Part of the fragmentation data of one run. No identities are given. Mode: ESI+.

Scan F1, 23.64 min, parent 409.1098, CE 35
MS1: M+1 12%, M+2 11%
391.1770	100
365.3084	21
363.1650	23
348.7234	20
305.2017	15
291.0880	19
219.2653	26
211.2008	24
204.0494	28
132.0760	40

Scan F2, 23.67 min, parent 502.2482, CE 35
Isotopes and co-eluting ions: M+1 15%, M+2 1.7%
484.0455	52
430.4248	47
427.2575	16
398.1626	13
388.0608	22
324.8677	100
209.0551	27

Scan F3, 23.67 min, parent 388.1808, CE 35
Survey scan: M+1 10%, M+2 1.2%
379.3147	10
370.7472	38
370.0081	12
324.9429	91
208.8479	100
162.8933	25
144.9417	10
126.9478	2

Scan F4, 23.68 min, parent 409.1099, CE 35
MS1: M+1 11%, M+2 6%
391.1517	100
347.0354	23
334.0156	14
323.0577	12
304.2073	17
291.0349	28
212.2719	9
211.0250	9
204.1710	8
131.9752	15

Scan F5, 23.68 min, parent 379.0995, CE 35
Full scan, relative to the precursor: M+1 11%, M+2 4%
370.1280	26
361.0613	100
343.2239	22
333.1651	16
312.2441	16
301.0361	15
260.9505	34
215.9943	23
181.0443	26
137.0928	15

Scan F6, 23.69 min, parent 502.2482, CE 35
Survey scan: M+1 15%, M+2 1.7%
485.2574	77
398.7331	100
398.0986	28
391.3607	13
353.1146	13
338.1415	16
326.9687	14
318.1571	22
272.0380	15
258.8708	13

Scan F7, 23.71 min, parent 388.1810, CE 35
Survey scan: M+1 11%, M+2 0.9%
379.2961	7
370.8123	43
345.4201	2
325.0364	100
208.8769	100
162.8716	21
144.8823	11

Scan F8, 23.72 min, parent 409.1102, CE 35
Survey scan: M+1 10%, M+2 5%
401.0836	16
391.2378	100
363.0633	22
347.1465	23
337.3621	13
290.9102	39
212.1568	19
211.0981	52
204.1384	37
167.9243	15

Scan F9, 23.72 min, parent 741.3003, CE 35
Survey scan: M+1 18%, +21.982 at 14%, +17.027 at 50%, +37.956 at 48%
723.0804	95
650.4127	30
595.5738	34
556.1645	32
532.9982	100
486.1259	32
287.1024	22

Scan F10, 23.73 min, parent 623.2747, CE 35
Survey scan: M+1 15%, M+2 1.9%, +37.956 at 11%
577.4379	26
442.8672	40
441.3710	26
437.7951	60
415.4633	43
349.1987	29
316.2916	34
253.0412	100

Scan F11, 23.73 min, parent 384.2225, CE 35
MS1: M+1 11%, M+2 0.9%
375.1086	4
366.7834	7
366.1598	79
361.1100	8
330.1675	6
303.0828	20
264.1792	28
263.0700	4
145.0978	4
132.0270	100

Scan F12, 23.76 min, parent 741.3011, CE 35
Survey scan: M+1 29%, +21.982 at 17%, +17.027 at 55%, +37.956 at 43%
698.7465	100
650.3041	33
593.2050	29
543.3876	25
366.2212	25

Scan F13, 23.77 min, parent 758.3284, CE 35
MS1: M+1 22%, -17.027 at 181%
686.3430	22
668.3702	88
627.1478	12
626.2914	100
565.8970	9
560.4155	12
506.3962	56
464.2877	37

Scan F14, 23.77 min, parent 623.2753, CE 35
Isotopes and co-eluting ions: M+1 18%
605.1654	44
576.9926	65
536.1142	100
505.1743	41
442.9583	65
415.0776	77
256.0816	59

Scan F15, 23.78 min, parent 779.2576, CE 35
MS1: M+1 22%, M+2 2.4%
698.9153	100
471.4183	65
378.1920	82
365.0049	57

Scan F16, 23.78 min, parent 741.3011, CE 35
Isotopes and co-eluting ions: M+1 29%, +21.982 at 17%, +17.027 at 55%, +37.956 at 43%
730.1213	100
711.4886	68
556.0385	33

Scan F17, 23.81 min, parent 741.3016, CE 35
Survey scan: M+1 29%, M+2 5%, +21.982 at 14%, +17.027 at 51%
606.1069	62
569.7195	70
245.3167	100

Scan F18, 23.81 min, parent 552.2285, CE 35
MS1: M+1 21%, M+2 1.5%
182.0071	100
164.9865	16

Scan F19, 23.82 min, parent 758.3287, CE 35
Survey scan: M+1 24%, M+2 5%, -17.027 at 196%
740.2628	22
692.1860	46
626.2921	100
590.6924	12
575.7612	11
565.9455	11
553.7216	27
506.4655	12
464.1622	93
428.8940	11

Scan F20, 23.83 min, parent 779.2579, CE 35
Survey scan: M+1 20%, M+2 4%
761.0814	100

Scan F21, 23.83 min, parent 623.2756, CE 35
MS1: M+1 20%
615.4849	33
532.8493	34
523.4162	31
487.0643	31
461.2104	64
430.3907	41
394.1937	25
349.2366	100
274.0372	30

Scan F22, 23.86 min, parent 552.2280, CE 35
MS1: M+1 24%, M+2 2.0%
182.0443	100
165.0356	14

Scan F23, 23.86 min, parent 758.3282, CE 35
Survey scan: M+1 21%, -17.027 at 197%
691.8353	15
668.1928	15
639.3333	11
626.3202	100
555.3762	8
506.4709	21
503.3291	13
464.1808	65
347.1351	15

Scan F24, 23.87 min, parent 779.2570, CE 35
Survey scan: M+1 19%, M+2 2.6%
769.9020	58
705.6418	100
661.0699	81
659.5563	47
587.3016	42

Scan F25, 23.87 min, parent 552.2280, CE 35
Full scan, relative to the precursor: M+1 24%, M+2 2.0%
183.1059	15
182.0157	100
166.0013	2
165.0386	16

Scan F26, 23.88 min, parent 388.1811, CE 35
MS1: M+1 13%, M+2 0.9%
379.8504	13
371.8234	47
370.9398	62
348.0699	8
343.1328	8
326.1320	41
284.9662	10
227.1255	42
209.8482	87
208.9091	100

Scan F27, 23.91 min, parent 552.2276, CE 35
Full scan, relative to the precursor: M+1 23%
181.9844	100
165.0277	12

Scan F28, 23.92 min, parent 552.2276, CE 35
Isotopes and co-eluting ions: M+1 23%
183.0343	15
182.0036	100
164.9773	14

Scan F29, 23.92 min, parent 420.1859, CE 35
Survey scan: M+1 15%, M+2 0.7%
401.3284	3
181.9894	100
165.0216	16
136.0414	8

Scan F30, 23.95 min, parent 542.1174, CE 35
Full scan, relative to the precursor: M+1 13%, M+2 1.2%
524.2252	9
424.1301	10
413.1335	67
412.4121	6
338.0068	100
321.1478	4
310.1356	10
233.0155	5

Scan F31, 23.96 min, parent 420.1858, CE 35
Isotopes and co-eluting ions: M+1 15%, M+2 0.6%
182.0055	100
165.0275	17
135.9716	7

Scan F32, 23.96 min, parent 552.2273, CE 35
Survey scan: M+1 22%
183.0417	6
181.9891	100
165.0277	12

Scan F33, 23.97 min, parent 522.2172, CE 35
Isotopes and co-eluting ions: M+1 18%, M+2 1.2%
509.0336	3
390.3030	28
372.3204	5
367.3109	3
210.2140	5
182.0600	100
164.9791	11

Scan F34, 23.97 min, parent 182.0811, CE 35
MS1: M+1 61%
164.9471	100
136.0198	25

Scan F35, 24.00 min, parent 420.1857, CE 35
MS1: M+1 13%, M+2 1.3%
182.0074	100
165.0686	13
135.9923	8

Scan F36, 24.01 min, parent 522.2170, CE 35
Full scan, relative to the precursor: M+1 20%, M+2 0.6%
513.3112	5
511.2880	3
392.9284	3
390.2714	27
372.2221	4
227.8279	2
182.1008	100
165.0706	18

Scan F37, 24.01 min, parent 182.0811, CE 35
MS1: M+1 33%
164.9754	100
136.0266	25

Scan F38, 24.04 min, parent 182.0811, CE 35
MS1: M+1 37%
164.9700	100
136.0246	26

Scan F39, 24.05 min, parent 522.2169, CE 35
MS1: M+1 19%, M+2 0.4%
515.4749	4
470.3984	3
405.9561	6
395.4308	3
393.0886	2
390.1144	4
298.8965	3
184.0906	3
182.0721	100
165.0124	12

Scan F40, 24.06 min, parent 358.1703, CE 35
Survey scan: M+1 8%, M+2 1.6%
341.0701	15
312.9164	16
295.0897	29
258.7476	5
208.8204	5
196.1436	5
151.0745	100
110.0961	3

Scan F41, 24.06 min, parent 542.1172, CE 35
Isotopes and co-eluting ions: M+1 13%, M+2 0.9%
525.3350	3
524.2119	13
425.1549	13
414.1077	16
413.1330	98
339.1340	17
338.0203	100
321.2291	3
310.1238	8
233.1216	5

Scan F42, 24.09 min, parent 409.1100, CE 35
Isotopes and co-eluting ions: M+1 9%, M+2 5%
391.0914	72
373.1182	11
308.8953	7
291.0785	100
290.1723	45
273.2146	7
246.8174	28
212.0800	7
210.8793	12
204.2121	7

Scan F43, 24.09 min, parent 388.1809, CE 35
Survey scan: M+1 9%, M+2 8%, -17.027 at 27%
370.8155	17
369.8080	6
324.9761	18
252.0895	100
226.1943	2
208.8888	28
182.1578	4
162.8758	3
135.9844	10

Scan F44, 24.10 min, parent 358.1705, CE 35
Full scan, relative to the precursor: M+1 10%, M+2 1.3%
340.9200	29
340.1920	10
312.9429	18
294.8162	30
272.2320	3
208.8662	7
196.0933	3
151.0517	100
133.0911	3
109.9412	11

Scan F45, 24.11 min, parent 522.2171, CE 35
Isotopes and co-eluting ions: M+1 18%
506.6033	8
477.8970	6
449.3422	4
436.1161	3
401.3409	3
372.1687	3
342.8563	3
332.2224	3
182.0260	100
164.9108	15

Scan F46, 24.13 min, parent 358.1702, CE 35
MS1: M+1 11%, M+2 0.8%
314.3380	2
312.9158	18
294.9447	30
258.7969	4
208.8894	4
196.0800	5
151.0277	100
132.9382	3
109.9069	11

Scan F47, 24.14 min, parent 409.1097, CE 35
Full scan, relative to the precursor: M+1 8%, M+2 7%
391.0939	61
363.2817	13
349.3712	6
318.8132	13
309.0271	6
294.0994	6
291.0193	100
276.0616	7
211.9248	11
210.9982	12

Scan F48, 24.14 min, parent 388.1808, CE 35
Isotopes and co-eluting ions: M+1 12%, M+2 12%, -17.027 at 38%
378.7328	6
370.7726	16
370.1024	18
325.0157	12
252.0782	100
226.1310	7
208.7636	36
182.0179	6
162.9222	7
135.9160	6

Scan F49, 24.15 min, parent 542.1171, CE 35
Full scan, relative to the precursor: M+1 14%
525.2156	4
524.1902	12
425.2687	4
414.1243	15
413.0873	92
339.0978	19
338.0353	100
321.0924	4
310.1177	9
233.0133	5

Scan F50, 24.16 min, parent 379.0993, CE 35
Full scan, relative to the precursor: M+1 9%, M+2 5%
370.3530	19
361.1478	100
305.1600	8
289.2263	8
278.9066	22
261.0362	82
217.0818	9
181.0111	31
138.1270	10
137.0103	14

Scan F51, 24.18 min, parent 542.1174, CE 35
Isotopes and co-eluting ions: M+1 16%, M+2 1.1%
525.2930	5
524.2196	13
425.1754	3
414.1542	17
413.0720	98
339.0974	16
338.0520	100
321.0556	4
310.0178	10
233.0771	5

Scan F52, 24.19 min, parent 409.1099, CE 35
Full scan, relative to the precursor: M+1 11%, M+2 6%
391.0320	73
390.1468	15
385.7971	18
362.9413	24
357.0909	15
291.0935	100
278.2241	14
212.0568	40
211.0092	52
204.0480	14

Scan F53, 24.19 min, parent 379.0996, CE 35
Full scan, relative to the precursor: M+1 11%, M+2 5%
369.7215	30
362.2267	23
361.0741	100
319.1096	6
311.9706	8
292.1363	7
289.1045	6
278.9168	7
261.0161	31
136.9383	21

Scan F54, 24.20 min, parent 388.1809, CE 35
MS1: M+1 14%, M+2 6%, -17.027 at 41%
379.1469	36
371.0252	61
370.0953	67
350.6956	9
324.9595	54
252.1004	78
229.1895	21
225.9833	23
208.7789	100
163.0683	15

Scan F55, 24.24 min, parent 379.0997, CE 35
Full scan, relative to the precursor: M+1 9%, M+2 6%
361.0337	100
335.0590	22
333.1578	26
311.2805	12
289.0884	23
261.0448	28
235.0612	9
180.8000	44
138.0601	15
136.9553	25

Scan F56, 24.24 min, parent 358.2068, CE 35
340.9130	16
340.2033	8
312.8882	21
295.0851	20
258.7977	5
208.9034	5
196.1161	41
177.9698	8
150.9833	100
109.9698	7

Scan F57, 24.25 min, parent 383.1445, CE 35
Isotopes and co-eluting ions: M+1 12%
365.1525	100
348.1770	6
347.2090	13
329.2534	4
263.1400	63
245.1475	5
227.1004	3
221.1152	10
217.1570	3
203.1994	10

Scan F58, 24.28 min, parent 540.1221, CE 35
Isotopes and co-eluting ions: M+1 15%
522.2401	13
411.1881	88
336.0895	100
319.1865	3
308.0566	8
233.0565	3

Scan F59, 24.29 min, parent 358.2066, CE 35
340.9013	12
340.2894	20
312.9125	17
294.9998	18
294.2933	4
258.7428	6
208.8536	4
196.0293	30
178.0152	2
151.0776	100

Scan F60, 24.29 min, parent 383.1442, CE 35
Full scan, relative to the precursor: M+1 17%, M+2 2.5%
365.1697	100
348.1647	5
347.1855	16
329.2595	4
263.0437	68
245.1954	8
227.1785	4
221.0531	11
203.1251	7
145.0403	3

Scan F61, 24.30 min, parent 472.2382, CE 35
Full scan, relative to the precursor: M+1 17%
454.3393	63
401.2990	33
341.2861	44
339.9805	54
338.2239	27
292.7754	44
264.2048	100
249.2769	33
173.9329	27
156.8666	33

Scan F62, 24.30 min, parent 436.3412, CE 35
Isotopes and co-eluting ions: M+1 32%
430.8727	5
418.4479	3
412.3972	4
392.2333	3
391.1465	100
390.2055	13
374.8913	3
360.2433	4
289.1729	23
167.0692	4

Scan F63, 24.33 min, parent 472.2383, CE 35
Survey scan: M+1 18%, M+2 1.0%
455.4567	18
454.3058	49
391.9565	22
383.3534	18
357.3671	34
296.2076	17
288.2025	18
264.2207	100
249.9845	24
228.2737	27

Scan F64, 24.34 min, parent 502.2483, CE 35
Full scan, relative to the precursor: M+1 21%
484.1402	42
466.3386	13
370.8811	90
332.3018	9
311.1278	14
294.8875	19
258.8075	8
238.9527	100
209.0796	22
172.7898	8

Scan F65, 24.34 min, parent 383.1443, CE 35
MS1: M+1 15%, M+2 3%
365.2726	100
348.2383	5
347.2062	14
329.2119	3
263.0673	69
245.1111	7
221.1174	12
217.0600	3
203.1165	9
131.9536	5

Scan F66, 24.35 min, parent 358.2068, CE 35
341.1876	5
312.9752	16
294.8624	22
258.8988	6
196.0634	14
178.0886	3
151.0531	100
133.0034	4
109.9042	2

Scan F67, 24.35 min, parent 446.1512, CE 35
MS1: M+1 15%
434.2442	6
429.1581	2
428.4441	4
358.2687	3
314.3293	3
269.1486	3
239.2656	4
171.0191	2
152.0363	100
134.9850	11

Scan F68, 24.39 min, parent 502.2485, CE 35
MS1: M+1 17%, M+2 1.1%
484.1311	74
466.2133	14
434.2888	14
371.0892	27
370.4546	29
340.1867	23
294.3010	21
238.9936	100
212.1580	12
208.8276	76

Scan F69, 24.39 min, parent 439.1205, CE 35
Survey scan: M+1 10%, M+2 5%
429.8529	21
421.4046	100
403.2076	21
393.1412	90
383.0441	24
375.2904	28
306.9741	21
305.0953	56
275.9495	57
213.0879	41

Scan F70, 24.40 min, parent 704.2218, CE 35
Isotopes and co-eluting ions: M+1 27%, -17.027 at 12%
685.1797	23
668.8600	23
520.9540	51
468.1456	31
451.0590	36
365.1751	100
364.4520	47
286.9886	36
268.8566	20
218.9787	33

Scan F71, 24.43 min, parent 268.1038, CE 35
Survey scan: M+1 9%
135.9577	100

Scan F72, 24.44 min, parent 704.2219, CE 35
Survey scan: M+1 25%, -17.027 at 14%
668.7026	13
523.8452	13
521.0074	65
451.0498	19
375.1746	13
364.9271	100
347.0598	24
286.9573	35
269.1688	13
219.0096	47

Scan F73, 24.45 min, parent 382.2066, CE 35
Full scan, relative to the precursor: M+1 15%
364.1103	10
353.1006	3
337.4013	3
325.2762	2
307.1263	2
253.1207	39
236.1225	3
220.1362	2
131.9926	100

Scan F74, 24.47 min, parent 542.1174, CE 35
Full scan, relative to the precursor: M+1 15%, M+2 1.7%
524.2101	12
413.0679	80
338.0913	100
321.1140	3
310.0943	10
233.0886	6

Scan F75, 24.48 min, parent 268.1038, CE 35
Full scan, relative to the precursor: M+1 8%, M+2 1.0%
135.9266	100

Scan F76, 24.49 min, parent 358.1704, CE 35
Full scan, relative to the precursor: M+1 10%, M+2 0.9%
340.9326	9
340.2962	18
313.0253	16
294.9584	20
258.9010	6
196.0447	16
178.1155	15
160.0020	6
150.9346	100
147.9611	8

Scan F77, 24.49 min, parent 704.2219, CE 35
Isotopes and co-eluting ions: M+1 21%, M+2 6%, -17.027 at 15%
668.3628	17
556.5023	11
520.9684	20
451.1932	22
365.0240	100
347.0206	26
329.0771	16
305.1630	15
287.1711	23
218.9723	53

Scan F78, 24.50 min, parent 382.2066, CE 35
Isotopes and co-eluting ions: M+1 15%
364.2250	8
358.9533	3
336.1441	5
307.1651	3
253.0734	32
236.0984	5
218.1601	3
213.1182	3
180.8547	3
131.9410	100

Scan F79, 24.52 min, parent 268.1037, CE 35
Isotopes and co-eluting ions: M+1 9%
135.9268	100

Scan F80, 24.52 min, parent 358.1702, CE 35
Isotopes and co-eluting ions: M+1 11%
341.1520	5
340.3085	22
313.1471	11
312.3241	3
294.9560	17
196.1557	10
178.0728	6
160.1650	4
151.0550	100
148.0787	4

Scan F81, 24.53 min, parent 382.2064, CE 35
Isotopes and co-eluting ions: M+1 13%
364.1835	9
341.1141	2
328.7570	3
307.1548	3
292.1531	2
253.0282	25
219.9573	4
213.2162	2
181.1640	2
132.0182	100

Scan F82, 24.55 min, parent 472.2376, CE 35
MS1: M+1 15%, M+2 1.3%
454.8990	100
405.6800	50
396.1831	60
387.0008	48
340.1831	40
324.8282	36
311.1838	27
261.9482	25
245.1675	65
171.8686	33

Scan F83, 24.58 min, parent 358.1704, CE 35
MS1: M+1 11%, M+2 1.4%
340.6826	21
312.8540	20
294.9381	18
258.9003	4
208.8983	2
196.0435	5
195.0854	3
193.9971	2
150.9351	100
132.9990	4

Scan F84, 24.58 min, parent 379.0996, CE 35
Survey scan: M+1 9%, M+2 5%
369.2292	22
361.0671	100
360.2838	17
343.3336	16
333.1855	10
307.9568	16
305.1304	7
211.0005	8
182.1089	41
180.9296	98

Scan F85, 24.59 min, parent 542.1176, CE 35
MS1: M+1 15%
525.2963	4
524.2595	13
414.1750	20
413.0903	91
339.0734	18
338.0445	100
321.0967	4
310.0411	9
233.0146	5

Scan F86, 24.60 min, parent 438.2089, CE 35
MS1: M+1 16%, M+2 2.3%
392.2082	3
353.2216	100
291.2205	4
206.1514	5

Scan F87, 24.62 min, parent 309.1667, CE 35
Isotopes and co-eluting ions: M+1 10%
292.2491	3
291.1458	7
262.9380	4
250.1754	4
224.2071	100

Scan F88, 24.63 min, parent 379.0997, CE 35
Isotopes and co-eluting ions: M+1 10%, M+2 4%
365.0176	10
361.0772	96
343.1776	21
333.3187	29
318.9584	12
317.1818	15
306.7108	17
211.9405	15
181.9387	10
180.9491	100

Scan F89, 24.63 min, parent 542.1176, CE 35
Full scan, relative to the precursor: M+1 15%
525.2737	3
524.2097	13
414.1915	15
413.1078	96
339.0200	17
338.0790	100
321.1349	4
310.0899	7
233.0648	5

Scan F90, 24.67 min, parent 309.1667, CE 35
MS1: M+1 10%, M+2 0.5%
292.2135	2
291.2139	7
262.9871	2
250.1002	4
224.1857	100

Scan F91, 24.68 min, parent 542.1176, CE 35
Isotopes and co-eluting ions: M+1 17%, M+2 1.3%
525.2042	3
524.2377	11
414.1022	13
413.1174	99
339.1231	17
338.0309	100
321.1194	4
310.0882	9
233.1658	4

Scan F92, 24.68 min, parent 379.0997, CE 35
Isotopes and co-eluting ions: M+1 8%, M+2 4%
361.1254	100
343.2692	18
337.9146	12
335.1161	20
333.3409	12
318.3015	9
261.1053	12
216.2631	9
198.9892	9
181.0454	47

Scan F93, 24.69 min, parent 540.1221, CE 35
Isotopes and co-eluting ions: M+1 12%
522.2357	10
411.1435	73
336.0500	100
319.1447	4
308.1371	9
233.0753	2

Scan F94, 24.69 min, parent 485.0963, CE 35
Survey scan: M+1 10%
467.2546	7
356.1431	100

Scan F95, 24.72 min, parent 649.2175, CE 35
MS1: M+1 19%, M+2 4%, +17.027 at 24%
631.4080	67
540.9561	90
535.3420	67
500.8380	68
499.0248	95
486.5706	71
471.5197	67
459.1159	81
307.1165	100
288.9801	59

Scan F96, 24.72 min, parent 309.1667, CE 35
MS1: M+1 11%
299.9031	3
292.2678	2
291.1734	10
263.0998	5
250.2695	3
224.1060	100

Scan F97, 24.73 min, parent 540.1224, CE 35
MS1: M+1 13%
522.2701	10
411.0787	86
336.0499	100
319.1570	3
308.1352	11
231.0654	3

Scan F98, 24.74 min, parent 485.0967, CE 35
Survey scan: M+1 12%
467.1737	10
356.0686	100
308.1947	2

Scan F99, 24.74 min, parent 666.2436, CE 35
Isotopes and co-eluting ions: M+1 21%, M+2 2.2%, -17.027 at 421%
649.4659	22
648.8565	100
543.9382	13
516.0824	11
490.2811	10
458.9811	18
456.8458	10
409.4907	15
309.2695	9
285.1215	9

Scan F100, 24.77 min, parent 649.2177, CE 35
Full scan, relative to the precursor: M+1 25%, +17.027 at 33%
625.2280	58
602.8095	76
577.7454	82
568.1765	64
516.1719	88
487.2490	64
459.1287	100
445.3820	58
423.2992	64
284.9099	94

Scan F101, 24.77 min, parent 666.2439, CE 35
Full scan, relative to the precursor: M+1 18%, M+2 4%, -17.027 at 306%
652.4274	11
648.9964	100
648.0766	18
591.5615	10
524.2076	12
516.9063	11
460.2184	14
440.2290	8
424.3572	7
217.9350	7

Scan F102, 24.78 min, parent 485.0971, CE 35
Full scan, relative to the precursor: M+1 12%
467.1662	9
356.0714	100
308.2372	3

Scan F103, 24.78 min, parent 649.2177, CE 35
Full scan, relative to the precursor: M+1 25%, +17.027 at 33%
632.1765	65
606.2039	68
604.1053	44
569.2521	30
488.0749	100
463.2717	68
457.9554	27
401.2354	39
395.3079	30
326.3016	35

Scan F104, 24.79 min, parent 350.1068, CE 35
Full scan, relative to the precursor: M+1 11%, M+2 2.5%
332.2031	4
303.9652	2
227.0372	100
209.0546	4

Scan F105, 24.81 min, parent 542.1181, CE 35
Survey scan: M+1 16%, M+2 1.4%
524.1135	12
413.0518	85
338.0563	100
337.3657	8
321.0919	4
310.1366	12
233.0459	6

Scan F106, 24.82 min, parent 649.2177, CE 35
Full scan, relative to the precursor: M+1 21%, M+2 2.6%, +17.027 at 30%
630.9003	100
573.1337	18
556.1486	22
550.9251	22
507.2753	41
487.2288	20
383.2501	34
354.9503	32
346.9482	24
325.3071	46

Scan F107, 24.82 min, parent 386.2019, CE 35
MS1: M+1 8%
377.0040	27
369.3472	54
368.2714	100
351.3834	30
324.3701	65
300.2440	25
294.9306	51
259.2039	38
257.1070	33
208.9149	46

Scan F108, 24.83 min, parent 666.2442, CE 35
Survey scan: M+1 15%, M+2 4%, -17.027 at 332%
649.3440	73
648.6035	100
586.4872	17
539.4691	17
537.3284	13
516.7806	13
472.3963	16
457.1693	15
349.1502	14
290.0580	13

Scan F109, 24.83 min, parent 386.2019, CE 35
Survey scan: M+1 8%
378.8552	100
370.9228	37
370.1453	36
365.1630	10
322.0380	22
297.1884	12
259.9427	17
259.0714	41
226.1674	20
208.8883	50

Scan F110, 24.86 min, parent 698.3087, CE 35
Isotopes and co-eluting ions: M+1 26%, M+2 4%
679.3265	66
651.8414	72
631.1923	58
623.4576	93
594.1682	100
559.8788	58
357.1741	72
252.9667	80
238.2498	87

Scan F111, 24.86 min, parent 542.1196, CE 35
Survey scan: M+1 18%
524.3078	11
413.0517	79
338.0137	100
321.0186	5
310.1290	10
233.0809	6

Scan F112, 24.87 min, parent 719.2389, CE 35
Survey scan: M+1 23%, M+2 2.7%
701.2400	100
700.3358	72
652.5524	48
647.3203	32
644.1736	36
592.5727	66
589.2711	44
397.1043	44
379.3358	95

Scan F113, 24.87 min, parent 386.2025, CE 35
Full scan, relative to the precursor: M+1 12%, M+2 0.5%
369.4221	13
366.1901	12
360.7076	17
329.3856	11
319.7682	37
295.0930	100
253.9817	68
217.1781	15
177.9510	11
160.8680	11

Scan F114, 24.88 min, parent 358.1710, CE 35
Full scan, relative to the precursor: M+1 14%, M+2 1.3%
341.4009	100
340.3607	73
316.2467	15
310.2080	11
296.0778	100
293.2484	41
268.8361	13
260.0510	31
196.1618	13
163.0666	18

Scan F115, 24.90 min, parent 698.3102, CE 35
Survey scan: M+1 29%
679.1781	41
566.2368	41
551.1746	100
528.2892	65

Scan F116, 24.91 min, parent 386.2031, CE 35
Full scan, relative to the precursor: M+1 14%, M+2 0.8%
376.6657	11
369.3650	11
368.1691	25
367.4310	30
350.1510	10
295.0963	100
258.8898	62
254.1646	23
224.0124	9
114.8850	15

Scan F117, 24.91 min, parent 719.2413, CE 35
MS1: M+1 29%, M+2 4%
701.2889	25
647.6820	23
548.6257	100
541.2851	32
539.3541	28
527.0552	26
515.5050	48
395.3917	43
379.2944	82
376.8950	39

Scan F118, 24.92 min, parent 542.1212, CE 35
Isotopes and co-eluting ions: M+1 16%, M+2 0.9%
524.1616	11
413.1304	67
412.4700	7
338.1055	100
321.1168	4
310.1219	8
233.0846	5

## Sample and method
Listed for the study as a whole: Petroselinum crispum, blank sample
Instrument: LTQ-FT (Thermo Fisher Scientific)
Run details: treatment: cultivation shelf grown, 34S labeled; organism: Petroselinum crispum; cultivar: Paramount
Title: LC-MS analysis of parsley
Repository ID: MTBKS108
